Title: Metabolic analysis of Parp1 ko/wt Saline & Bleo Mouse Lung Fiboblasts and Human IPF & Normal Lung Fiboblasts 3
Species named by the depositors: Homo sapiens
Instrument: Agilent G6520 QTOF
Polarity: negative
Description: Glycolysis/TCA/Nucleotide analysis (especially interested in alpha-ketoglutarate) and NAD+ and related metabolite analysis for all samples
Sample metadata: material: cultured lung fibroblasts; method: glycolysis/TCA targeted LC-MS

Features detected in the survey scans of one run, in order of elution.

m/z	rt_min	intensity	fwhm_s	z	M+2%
882.023	25.95	6.0e2	7	-	-
129.090	25.95	5.9e2	15	-	-
1177.236	25.95	5.4e2	43	-	-
256.238	25.97	9.1e2	10	-	-
116.971	25.97	8.4e2	59	-	-
978.975	25.97	5.8e2	53	-	-
234.920	25.99	1.1e3	17	-	-
177.036	25.99	6.1e2	5	-	-
287.912	25.99	5.7e2	11	-	-
143.104	25.99	5.2e2	8	-	-
115.076	26.00	7.2e2	66	-	-
284.267	26.02	8.4e2	10	-	-
287.908	26.02	7.3e2	46	-	-
364.886	26.03	8.7e2	103	-	-
196.903	26.03	7.9e2	18	-	-
271.083	26.03	5.0e2	16	-	-
981.691	26.05	6.0e2	7	-	-
256.234	26.07	1.1e3	21	-	-
299.004	26.07	6.9e2	21	-	-
241.215	26.07	6.2e2	46	-	-
1008.002	26.08	6.2e2	40	-	-
116.927	26.10	6.0e2	37	-	-
219.844	26.10	5.6e2	12	-	-
487.289	26.12	6.4e2	15	-	-
211.931	26.12	5.8e2	19	-	-
325.016	26.15	8.0e2	22	-	-
209.062	26.15	6.9e2	21	-	-
314.906	26.15	5.8e2	35	-	-
257.817	26.17	5.7e2	7	-	-
197.042	26.18	8.4e2	15	-	-
195.032	26.18	7.3e2	6	-	-
263.053	26.20	8.1e2	18	-	-
121.030	26.22	5.3e2	24	-	-
270.937	26.25	5.4e2	13	-	-
171.102	26.27	7.7e2	93	-	-
212.927	26.27	5.3e2	27	-	-
119.135	26.28	1.1e3	16	-	-
274.053	26.30	6.2e2	14	-	-
160.842	26.30	6.0e2	11	-	-
272.885	26.32	7.2e2	16	-	-
195.808	26.33	5.6e2	26	-	-
262.059	26.33	5.6e2	10	-	-
177.035	26.35	6.3e2	6	-	-
581.955	26.38	6.6e2	42	-	-
364.888	26.40	8.8e2	25	-	-
257.924	26.40	6.9e2	35	-	-
1010.026	26.40	5.3e2	25	-	-
263.051	26.42	6.7e2	15	-	-
248.043	26.43	9.2e2	37	-	-
197.807	26.47	7.0e2	18	-	-
94.981	26.47	5.2e2	19	-	-
195.030	26.48	7.1e2	18	-	-
162.838	26.48	6.6e2	42	-	-
116.927	26.48	4.9e2	20	-	-
208.071	26.50	1.1e3	77	-	-
299.001	26.53	5.0e2	13	-	-
1063.019	26.58	8.0e2	66	-	-
219.842	26.58	7.1e2	14	-	-
209.066	26.58	6.5e2	30	-	-
116.973	26.60	9.9e2	7	-	-
285.049	26.60	6.5e2	10	-	-
197.810	26.60	6.0e2	11	-	-
305.022	26.60	5.9e2	13	-	-
982.771	26.60	5.6e2	10	-	-
581.953	26.60	5.0e2	9	-	-
339.033	26.60	4.9e2	8	-	-
994.017	26.63	5.3e2	16	-	-
214.915	26.63	4.9e2	21	-	-
177.037	26.65	6.6e2	17	-	-
423.091	26.65	5.7e2	13	-	-
195.812	26.66	1.0e3	8	-	-
325.020	26.66	7.8e2	20	-	-
225.079	26.66	6.1e2	7	-	-
336.899	26.71	8.9e2	13	-	-
284.266	26.71	8.7e2	47	-	-
996.292	26.71	6.2e2	6	-	-
581.960	26.73	5.8e2	8	-	-
1010.019	26.73	5.4e2	17	-	-
297.822	26.73	4.9e2	14	-	-
137.935	26.73	4.9e2	20	-	-
364.889	26.75	7.4e2	23	-	-
489.274	26.75	7.1e2	10	-	-
287.912	26.75	6.5e2	33	-	-
160.840	26.75	6.3e2	37	-	-
174.057	26.75	5.5e2	14	-	-
529.287	26.75	5.4e2	18	-	-
195.808	26.76	9.9e2	18	-	-
177.041	26.76	8.1e2	24	-	-
208.069	26.78	9.5e2	12	-	-
253.021	26.78	5.4e2	31	-	-
259.813	26.80	5.4e2	36	-	-
310.901	26.81	1.1e3	30	-	-
234.919	26.81	1.1e3	9	-	-
173.076	26.81	6.8e2	36	-	-
488.281	26.81	6.3e2	14	-	-
211.930	26.81	5.3e2	57	-	-
263.056	26.83	9.4e2	28	-	-
195.031	26.83	5.5e2	11	-	-
809.452	26.85	6.5e2	13	-	-
501.259	26.85	6.3e2	9	-	-
